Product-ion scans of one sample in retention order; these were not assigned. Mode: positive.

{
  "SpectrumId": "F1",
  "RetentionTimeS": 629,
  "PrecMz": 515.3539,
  "masses": [124.088, 144.913, 149.027, 150.179, 209.076, 256.262, 274.820, 280.860, 285.268, 293.148, 332.828, 336.800, 341.310, 405.242, 475.102, 512.550, 513.360, 515.353],
  "heights": [16, 15, 12, 16, 16, 13, 18, 13, 15, 14, 13, 16, 13, 14, 16, 13, 12, 100]
}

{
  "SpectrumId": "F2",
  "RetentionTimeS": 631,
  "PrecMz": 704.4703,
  "masses": [53.062, 87.041, 157.124, 158.131, 184.074, 185.075, 186.128, 200.122, 258.162, 264.185, 302.209, 563.498, 564.506, 605.542, 605.563, 641.477, 688.022, 704.476],
  "heights": [20, 36, 47, 21, 100, 38, 25, 38, 24, 25, 20, 33, 21, 22, 28, 22, 21, 23]
}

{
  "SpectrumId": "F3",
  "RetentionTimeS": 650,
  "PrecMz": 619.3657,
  "masses": [124.086, 247.933, 251.041, 258.111, 291.931, 351.966, 410.997, 475.995, 478.005, 519.998, 540.008, 555.211, 573.352, 576.002, 589.505, 616.571, 617.572, 619.367],
  "heights": [23, 19, 19, 22, 18, 26, 18, 23, 31, 22, 36, 19, 19, 19, 21, 25, 33, 100]
}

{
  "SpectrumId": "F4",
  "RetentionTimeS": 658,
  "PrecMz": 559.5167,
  "masses": [90.975, 139.070, 184.075, 255.222, 284.191, 310.320, 312.151, 314.981, 383.216, 499.177, 501.311, 503.316, 515.316, 516.325, 543.423, 556.567, 557.593, 559.519],
  "heights": [7, 8, 8, 8, 10, 8, 9, 7, 8, 8, 8, 7, 11, 8, 8, 10, 7, 100]
}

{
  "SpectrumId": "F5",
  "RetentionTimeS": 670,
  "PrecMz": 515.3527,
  "masses": [101.074, 117.067, 221.112, 224.870, 230.256, 245.012, 283.262, 284.805, 297.808, 311.295, 325.816, 335.153, 384.178, 419.979, 469.318, 512.494, 513.412, 515.358],
  "heights": [10, 11, 10, 10, 10, 10, 13, 14, 10, 13, 10, 11, 10, 11, 10, 15, 10, 100]
}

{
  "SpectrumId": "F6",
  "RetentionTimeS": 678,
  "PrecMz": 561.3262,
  "masses": [111.024, 282.283, 309.320, 333.155, 337.140, 393.204, 402.099, 500.595, 501.450, 503.491, 515.318, 516.301, 517.318, 522.449, 525.825, 559.378, 559.516, 561.324],
  "heights": [10, 14, 15, 11, 11, 10, 13, 10, 11, 11, 30, 11, 11, 10, 11, 32, 64, 100]
}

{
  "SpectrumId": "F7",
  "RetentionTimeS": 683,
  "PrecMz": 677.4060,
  "masses": [82.943, 261.173, 364.208, 408.301, 429.430, 471.232, 495.264, 577.520, 578.576, 615.500, 616.556, 630.549, 635.465, 636.949, 663.474, 671.469, 675.410, 677.411],
  "heights": [14, 15, 13, 15, 14, 13, 13, 14, 13, 12, 12, 13, 13, 13, 14, 20, 13, 100]
}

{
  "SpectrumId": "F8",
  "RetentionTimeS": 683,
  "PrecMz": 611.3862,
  "masses": [87.047, 88.047, 134.117, 135.116, 153.129, 173.911, 203.126, 238.899, 268.155, 270.206, 272.167, 281.050, 381.309, 444.836, 544.963, 607.316, 609.335, 611.379],
  "heights": [14, 16, 16, 13, 15, 11, 12, 13, 11, 16, 11, 10, 13, 16, 12, 11, 100, 23]
}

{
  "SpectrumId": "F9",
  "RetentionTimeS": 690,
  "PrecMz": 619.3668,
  "masses": [109.101, 117.091, 161.082, 175.917, 216.932, 234.182, 263.246, 272.134, 286.990, 331.235, 393.983, 445.231, 456.997, 573.355, 575.368, 616.586, 617.005, 619.365],
  "heights": [28, 29, 19, 26, 17, 17, 22, 20, 20, 22, 18, 23, 21, 18, 21, 31, 22, 100]
}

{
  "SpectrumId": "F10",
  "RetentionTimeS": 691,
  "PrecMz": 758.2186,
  "masses": [87.044, 148.067, 184.074, 221.086, 239.095, 281.054, 299.059, 300.063, 355.076, 359.028, 369.122, 415.031, 417.024, 429.079, 503.103, 573.494, 615.490, 641.510],
  "heights": [14, 15, 100, 15, 11, 13, 17, 11, 13, 24, 12, 16, 10, 24, 17, 11, 12, 17]
}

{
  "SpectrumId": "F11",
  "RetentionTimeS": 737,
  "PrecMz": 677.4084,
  "masses": [174.825, 176.065, 183.213, 203.123, 219.160, 220.176, 239.237, 264.271, 265.274, 278.278, 369.168, 412.409, 415.227, 453.020, 495.265, 547.035, 620.511, 677.409],
  "heights": [10, 12, 10, 10, 11, 11, 14, 21, 21, 10, 11, 12, 14, 10, 10, 9, 10, 100]
}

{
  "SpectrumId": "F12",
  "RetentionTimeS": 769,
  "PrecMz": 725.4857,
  "masses": [98.929, 244.032, 264.269, 284.288, 311.288, 417.222, 496.272, 542.492, 605.563, 606.571, 665.989, 666.485, 667.532, 667.631, 685.255, 685.432, 686.437, 687.444],
  "heights": [11, 9, 9, 10, 9, 9, 12, 10, 14, 9, 11, 10, 15, 10, 10, 100, 41, 9]
}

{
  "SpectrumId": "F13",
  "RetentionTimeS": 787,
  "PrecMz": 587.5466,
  "masses": [80.953, 90.977, 96.922, 141.166, 158.974, 182.911, 216.922, 218.910, 225.112, 233.929, 234.976, 255.235, 521.253, 528.970, 570.285, 584.370, 585.628, 587.547],
  "heights": [19, 13, 12, 14, 11, 12, 15, 10, 11, 11, 11, 12, 12, 11, 12, 12, 11, 100]
}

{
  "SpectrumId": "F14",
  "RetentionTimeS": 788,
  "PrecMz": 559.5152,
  "masses": [158.975, 216.924, 218.918, 219.168, 247.185, 248.020, 278.201, 283.016, 284.915, 308.865, 425.222, 436.482, 516.333, 518.421, 556.264, 556.529, 557.497, 559.512],
  "heights": [18, 16, 14, 12, 11, 12, 12, 12, 14, 14, 12, 12, 13, 14, 13, 16, 12, 100]
}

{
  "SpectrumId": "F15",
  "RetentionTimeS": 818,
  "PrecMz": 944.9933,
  "masses": [212.007, 232.906, 260.935, 323.917, 448.766, 617.643, 623.054, 660.793, 698.695, 737.930, 791.104, 802.551, 811.626, 878.636, 922.049, 922.327, 924.858, 945.000],
  "heights": [52, 71, 43, 45, 59, 61, 65, 58, 42, 61, 43, 59, 59, 42, 51, 76, 58, 100]
}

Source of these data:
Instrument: maXis
Preparation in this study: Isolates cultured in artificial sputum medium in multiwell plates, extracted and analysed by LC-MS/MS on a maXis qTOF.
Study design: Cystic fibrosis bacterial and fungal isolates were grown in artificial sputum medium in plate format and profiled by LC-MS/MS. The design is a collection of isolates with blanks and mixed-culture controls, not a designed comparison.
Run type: pooled QC
Data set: CF Strains ASM Media
